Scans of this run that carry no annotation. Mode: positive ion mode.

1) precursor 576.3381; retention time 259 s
390.7336	9999;
404.7289	9384;
405.2289	4882;
342.2052	4336;
183.1503	4021;
391.2321	4008;
231.1732	3615;
155.0846	3545;
410.2530	2949;
317.1914	2881

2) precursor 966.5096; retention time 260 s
360.1935	9999;
508.2775	2137;
361.1973	2127;
263.1413	2095;
409.2098	1678;
480.2813	570;
381.2164	567;
509.2798	504;
410.2132	439;
310.1423	327

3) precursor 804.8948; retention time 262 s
263.1415	9999;
226.1576	2156;
264.1445	1446;
389.1896	1439;
240.1366	1017;
326.1714	865;
217.1382	828;
169.1350	825;
129.1031	740;
166.0869	706

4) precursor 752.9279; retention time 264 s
360.1935	9999;
263.1411	6152;
361.1973	1904;
264.1440	875;
211.1469	526;
308.1999	493;
638.3503	485;
195.1147	414;
409.2444	398;
537.3001	349

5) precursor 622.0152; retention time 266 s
540.0065	9999;
558.0166	3585;
477.9882	3456;
475.9914	2680;
331.9582	2268;
393.9734	2237;
455.9871	1413;
541.0105	1408;
415.9743	1382;
413.9758	1373

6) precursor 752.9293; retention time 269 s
360.1940	9999;
263.1418	5766;
361.1969	2054;
264.1442	720;
308.1994	460;
638.3524	423;
211.1470	346;
409.2452	334;
362.1986	292;
195.1140	270

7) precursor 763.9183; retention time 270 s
360.1940	9999;
263.1423	4069;
361.1993	2021;
707.3989	1511;
707.8973	1153;
211.1462	1132;
183.1530	975;
264.1446	750;
382.1723	597;
308.1981	492

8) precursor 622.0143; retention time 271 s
540.0075	9999;
477.9893	4058;
558.0165	2636;
475.9941	2484;
455.9879	2322;
413.9792	2189;
393.9721	2173;
331.9575	1886;
541.0076	1698;
269.9416	1424

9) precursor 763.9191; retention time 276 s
360.1944	9999;
263.1416	4711;
361.1982	1645;
211.1471	1369;
707.3981	1068;
183.1525	968;
707.8942	814;
308.2005	698;
264.1421	679;
708.4030	482

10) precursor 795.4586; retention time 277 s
280.1674	9999;
231.1736	9926;
199.1099	7104;
211.1462	6689;
326.1741	5468;
209.0945	5366;
308.1624	4772;
183.1516	4592;
439.2566	4577;
393.2481	4260

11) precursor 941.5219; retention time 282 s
292.1322	9999;
421.1724	8573;
136.0776	3935;
441.3065	3359;
181.0987	3008;
231.1733	2737;
211.1465	2329;
275.1059	2204;
422.1734	2023;
324.2310	1953

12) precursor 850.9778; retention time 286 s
437.2045	9999;
169.1360	7275;
409.2098	5859;
338.1374	5727;
231.1733	4824;
441.3086	3056;
211.1468	3005;
550.2872	2700;
183.1512	2695;
438.2072	2077

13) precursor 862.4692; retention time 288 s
437.2050	9999;
169.1364	9165;
338.1368	7043;
409.2094	6955;
231.1740	5908;
211.1471	4205;
649.8199	3612;
438.2062	3202;
441.3073	3088;
183.1516	3042

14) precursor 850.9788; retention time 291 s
437.2049	9999;
409.2091	5981;
338.1364	5849;
169.1362	5595;
231.1727	4336;
441.3083	3008;
550.2861	2680;
211.1463	2519;
438.2085	2519;
183.1516	2015

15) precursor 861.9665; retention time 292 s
437.2031	9999;
338.1356	7428;
169.1361	7198;
409.2104	6679;
231.1737	5206;
183.1517	4631;
211.1476	3848;
438.2044	3382;
441.3076	3277;
550.2899	2789

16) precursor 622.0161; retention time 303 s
540.0057	9999;
477.9886	5717;
558.0143	4201;
475.9909	2897;
393.9723	2634;
413.9715	2301;
289.9404	2121;
415.9714	1924;
455.9866	1837;
331.9554	1749

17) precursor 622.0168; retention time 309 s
540.0054	9999;
477.9856	3712;
558.0155	2814;
475.9911	2771;
393.9703	2751;
413.9791	2172;
331.9594	1713;
455.9883	1665;
289.9467	1501;
415.9724	1448

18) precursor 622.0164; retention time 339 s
540.0076	9999;
477.9862	4425;
558.0173	4185;
393.9711	3174;
413.9748	2962;
331.9593	2169;
475.9925	2049;
289.9438	1913;
351.9630	1699;
455.9879	1634

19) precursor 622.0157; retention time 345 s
540.0068	9999;
393.9753	2978;
477.9912	2942;
558.0168	2688;
475.9983	2660;
455.9884	2146;
415.9770	1660;
331.9568	1656;
541.0084	1550;
413.9813	1471

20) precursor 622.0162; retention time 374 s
540.0057	9999;
393.9710	3443;
475.9951	2982;
558.0192	2930;
477.9853	2632;
331.9543	2040;
455.9869	1757;
413.9754	1747;
415.9722	1349;
289.9452	1057

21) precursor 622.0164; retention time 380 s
540.0059	9999;
477.9893	2927;
393.9726	2392;
558.0151	1948;
475.9919	1930;
331.9578	1922;
455.9853	1849;
413.9723	1344;
269.9369	1065;
415.9755	988

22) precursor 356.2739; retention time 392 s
310.2764	9999;
142.0881	2512;
311.2795	1842;
96.0813	1242;
124.0764	711;
312.2790	463;
98.0598	375;
188.0945	344;
170.0826	285;
143.0922	250

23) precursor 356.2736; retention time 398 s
310.2765	9999;
311.2795	2844;
142.0882	2433;
96.0813	814;
312.2794	364;
124.0784	319

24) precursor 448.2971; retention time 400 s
402.3004	9999;
234.1160	4819;
403.3069	3320;
216.1058	1609;
262.1102	1384;
107.0503	865;
135.0683	701;
235.1161	680;
404.3008	426;
188.1140	381

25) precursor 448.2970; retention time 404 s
402.3010	9999;
234.1154	5229;
403.3056	2712;
216.1062	967;
262.1104	842;
235.1151	673;
135.0704	660;
188.1136	455;
404.3023	423;
280.1184	407

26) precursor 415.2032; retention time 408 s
133.0673	9999;
134.0701	1487;
105.0715	1017;
107.0863	385;
119.0875	357

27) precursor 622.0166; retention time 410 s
540.0060	9999;
477.9884	4207;
558.0223	2960;
393.9697	2915;
475.9920	2134;
413.9799	2044;
455.9870	1908;
331.9567	1442;
289.9469	1343;
415.9762	1327

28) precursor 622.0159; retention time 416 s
540.0093	9999;
477.9864	4471;
558.0170	3721;
455.9909	2915;
393.9717	2873;
475.9906	2833;
331.9617	2103;
415.9776	1961;
413.9770	1890;
289.9447	1849

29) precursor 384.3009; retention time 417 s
338.3067	9999;
170.1188	4106;
339.3118	2181;
124.1143	1236;
198.1151	1010;
152.1088	901;
223.0780	839;
168.1050	757;
171.1229	628;
336.2919	615

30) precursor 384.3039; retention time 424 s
338.3073	9999;
133.0681	4130;
170.1189	2087;
339.3098	1998;
152.1089	1584;
124.1151	1344;
198.1152	1045;
284.2605	538;
105.0698	446;
107.0868	401

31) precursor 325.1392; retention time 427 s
195.0822	9999;
167.0879	8222;
223.0784	7836;
178.0791	6718;
205.0699	5971;
177.0718	4563;
179.0866	4399;
233.0636	3347;
194.0737	1626;
224.0804	1493

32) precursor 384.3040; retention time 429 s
338.3067	9999;
170.1194	2856;
339.3103	2507;
198.1138	1887;
124.1147	1627;
152.1073	1603;
133.0696	656;
216.1269	468;
171.1231	435;
340.3159	386

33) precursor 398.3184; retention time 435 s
352.3227	9999;
184.1350	5126;
353.3255	2568;
138.1303	954;
98.0604	767;
212.1292	738;
166.1238	732;
156.0673	657;
354.3256	607;
185.1390	582

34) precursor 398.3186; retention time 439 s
352.3237	9999;
184.1351	3457;
353.3266	2257;
138.1303	1372;
212.1297	549;
156.0674	545;
98.0607	514;
166.1262	458;
230.1413	426;
185.1385	361

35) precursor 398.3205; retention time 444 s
352.3238	9999;
184.1357	2683;
353.3259	2373;
138.1296	1301;
212.1313	619;
98.0611	528;
166.1247	526;
230.1418	504;
156.0679	392;
128.0725	373

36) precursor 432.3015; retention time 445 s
386.3066	9999;
218.1201	5161;
387.3088	2905;
200.1105	1814;
172.1143	1683;
246.1127	889;
219.1238	798;
388.3107	428;
264.1234	340

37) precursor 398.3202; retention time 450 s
352.3236	9999;
184.1351	3759;
353.3253	2181;
138.1303	1141;
230.1415	677;
212.1307	560;
156.0671	505;
166.1251	427;
98.0609	393;
128.0719	392

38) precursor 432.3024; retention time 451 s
386.3070	9999;
218.1201	4253;
387.3085	2639;
172.1143	1311;
200.1099	1216;
246.1140	932;
219.1243	706;
388.3149	298;
264.1255	262;
120.0819	242

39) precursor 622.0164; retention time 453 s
540.0049	9999;
477.9835	4258;
558.0161	3103;
475.9951	2618;
393.9737	2332;
455.9862	1932;
331.9533	1846;
351.9648	1463;
289.9450	1452;
415.9769	1383

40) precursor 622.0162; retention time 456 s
540.0054	9999;
477.9901	3148;
393.9699	2351;
475.9942	2105;
558.0197	2032;
415.9753	2021;
455.9878	1678;
413.9769	1623;
541.0049	1365;
331.9546	1236

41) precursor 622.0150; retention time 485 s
540.0068	9999;
297.2440	5544;
477.9911	4874;
393.9687	4023;
558.0181	3991;
413.9747	3149;
475.9940	2742;
455.9932	2467;
331.9542	2421;
349.1783	1859

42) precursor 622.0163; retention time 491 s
540.0048	9999;
477.9877	4285;
619.4398	3445;
393.9726	3232;
558.0157	2800;
475.9925	2764;
331.9605	2318;
415.9747	2139;
455.9886	2097;
413.9774	1527

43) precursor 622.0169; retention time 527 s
540.0068	9999;
477.9858	5443;
558.0150	3640;
393.9715	3525;
475.9901	2690;
289.9467	2187;
331.9574	2187;
413.9797	2138;
415.9745	1911;
455.9869	1421

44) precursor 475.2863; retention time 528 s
251.0488	9999;
307.1112	8539;
363.1732	4780;
308.1142	1495;
364.1755	1252;
252.0513	906;
365.1808	278

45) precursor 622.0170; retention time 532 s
540.0034	9999;
477.9900	3210;
558.0162	2955;
393.9710	2739;
475.9922	2281;
331.9537	2216;
455.9898	1722;
351.9628	1702;
413.9767	1417;
415.9738	1333

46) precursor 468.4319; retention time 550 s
368.3535	9999;
311.2961	5673;
369.3564	3300;
328.3220	1500;
312.3012	1334;
102.0923	878;
370.3631	485;
329.3271	346

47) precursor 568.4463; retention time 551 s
368.3540	9999;
311.2963	3432;
369.3572	2883;
312.3007	917;
394.3720	695;
123.1193	651;
102.0938	522;
328.3224	431

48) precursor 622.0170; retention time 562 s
540.0044	9999;
477.9903	4116;
558.0173	3673;
393.9707	3147;
475.9949	2948;
413.9767	2821;
455.9884	2346;
331.9515	1828;
415.9724	1396;
289.9496	1339

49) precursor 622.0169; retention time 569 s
540.0045	9999;
558.0157	3775;
477.9859	2880;
455.9887	2354;
475.9922	2316;
331.9568	2297;
393.9718	2230;
289.9438	1727;
413.9766	1510;
290.9327	1377

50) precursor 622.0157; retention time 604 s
540.0068	9999;
619.0927	5600;
477.9863	4365;
620.0961	3856;
475.9944	3005;
455.9865	2961;
558.0131	2864;
331.9572	2685;
393.9712	2557;
351.9645	1564

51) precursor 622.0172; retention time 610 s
540.0054	9999;
477.9896	3944;
558.0183	3878;
619.0975	3559;
393.9707	2400;
455.9886	2305;
475.9906	2167;
351.9608	1960;
620.0973	1839;
331.9568	1719

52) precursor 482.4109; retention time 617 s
436.4141	9999;
437.4163	2707;
184.1338	2649;
212.1321	1246;
138.1307	1003;
156.0666	665;
438.4239	592;
166.1255	482;
368.3522	456

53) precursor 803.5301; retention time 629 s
413.2664	9999;
414.2691	2536;
301.1432	1499;
415.2749	428

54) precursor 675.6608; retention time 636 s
338.3438	9999;
321.3170	3437;
303.3058	2210;
339.3465	2115;
268.2654	624;
322.3187	581;
149.1359	472;
537.4890	458;
135.1203	433;
304.3111	386

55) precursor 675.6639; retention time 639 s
338.3435	9999;
321.3169	3755;
303.3052	2500;
339.3469	2185;
537.4864	1138;
322.3204	683;
226.2202	549;
135.1205	505;
304.3086	468;
121.1044	423

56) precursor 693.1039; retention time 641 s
234.1507	9999;
402.9798	7255;
223.0647	7187;
417.0363	6452;
400.9854	6259;
551.4975	6231;
401.9836	5622;
420.9922	5581;
419.9947	4380;
415.0378	3827

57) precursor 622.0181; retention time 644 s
540.0065	9999;
477.9868	3013;
393.9763	2109;
558.0190	2109;
475.9911	1828;
413.9739	1819;
455.9821	1740;
331.9533	1410;
415.9733	1332;
289.9432	1282

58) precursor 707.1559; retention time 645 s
357.0685	9999;
355.0713	7395;
223.0661	6079;
356.0700	5607;
299.0631	4118;
281.0539	3620;
359.0349	3563;
287.0088	3048;
301.0584	3010;
225.0550	2989

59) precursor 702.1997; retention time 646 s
355.0703	9999;
223.0665	5263;
299.0636	4863;
359.0299	4636;
285.0128	3781;
356.0724	3444;
281.0547	2658;
225.0466	2326;
341.0168	2250;
357.0696	2002

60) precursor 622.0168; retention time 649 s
540.0060	9999;
477.9879	3355;
558.0188	3296;
475.9941	2409;
393.9732	2011;
455.9892	1884;
290.9302	1536;
415.9753	1207;
413.9782	1111;
331.9597	1033

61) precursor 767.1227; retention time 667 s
402.9816	9999;
401.9856	8765;
299.0648	8556;
355.0719	6726;
223.0692	6428;
419.9968	6183;
418.9997	6177;
491.0523	5742;
400.9877	5557;
420.9937	5405

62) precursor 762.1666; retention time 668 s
400.9864	9999;
418.9949	8608;
355.0698	7685;
299.0631	6254;
223.0669	5698;
475.0022	4641;
415.0363	4555;
489.0539	4499;
281.0545	4047;
401.9856	3337

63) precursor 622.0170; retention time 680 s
540.0059	9999;
477.9848	7716;
313.1805	6682;
537.3118	5098;
335.2194	4808;
393.9721	3799;
558.0178	3125

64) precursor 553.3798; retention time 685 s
313.1819	9999;
314.1850	1669;
263.2016	643;
315.1833	451;
312.1742	262

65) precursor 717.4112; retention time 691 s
497.2787	9999;
498.2804	2907;
441.2137	1221;
717.4212	698;
499.2815	536;
193.1588	326;
137.0985	278;
151.1126	212;
442.2198	202

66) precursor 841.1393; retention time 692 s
355.0712	9999;
476.0027	7764;
476.9991	6267;
356.0713	5827;
357.0634	5710;
475.0047	5570;
299.0614	4471;
281.0546	4152;
359.0295	4130;
149.0456	4051

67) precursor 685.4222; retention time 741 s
685.4368	9999

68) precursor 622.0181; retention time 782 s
540.0042	9999;
477.9885	4014;
476.0000	3367;
558.0231	3257;
455.9886	2797;
331.9560	2473;
287.9477	2460;
393.9700	2094;
311.9515	2027;
415.9764	2000

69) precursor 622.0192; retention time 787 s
540.0058	9999;
558.0137	4530;
477.9865	2637;
413.9781	2352;
393.9704	2335;
455.9887	1911;
329.9642	1505;
331.9540	1496;
475.9932	1410;
541.0017	1297

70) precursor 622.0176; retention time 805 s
540.0063	9999;
477.9865	4520;
558.0163	3666;
393.9705	2776;
455.9875	2692;
415.9724	2387;
413.9751	2342;
475.9928	2162;
351.9636	1578;
541.0043	1495

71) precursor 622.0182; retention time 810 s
540.0062	9999;
477.9884	4103;
558.0205	3505;
331.9564	2757;
393.9715	2623;
475.9955	2265;
455.9901	2175;
413.9767	2011;
415.9734	1915;
289.9453	1535

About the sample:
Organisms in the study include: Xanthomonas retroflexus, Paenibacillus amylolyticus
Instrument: microTOF LC
Study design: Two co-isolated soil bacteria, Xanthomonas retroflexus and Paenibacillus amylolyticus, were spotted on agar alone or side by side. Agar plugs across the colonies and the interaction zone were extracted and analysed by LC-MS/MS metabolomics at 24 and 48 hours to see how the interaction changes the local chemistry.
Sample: extract: pooled methanol, butanol and ethyl acetate; time: 24 h; medium: 50% tryptic soy agar
Study: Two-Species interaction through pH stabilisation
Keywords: Metabolomics, Bacteria
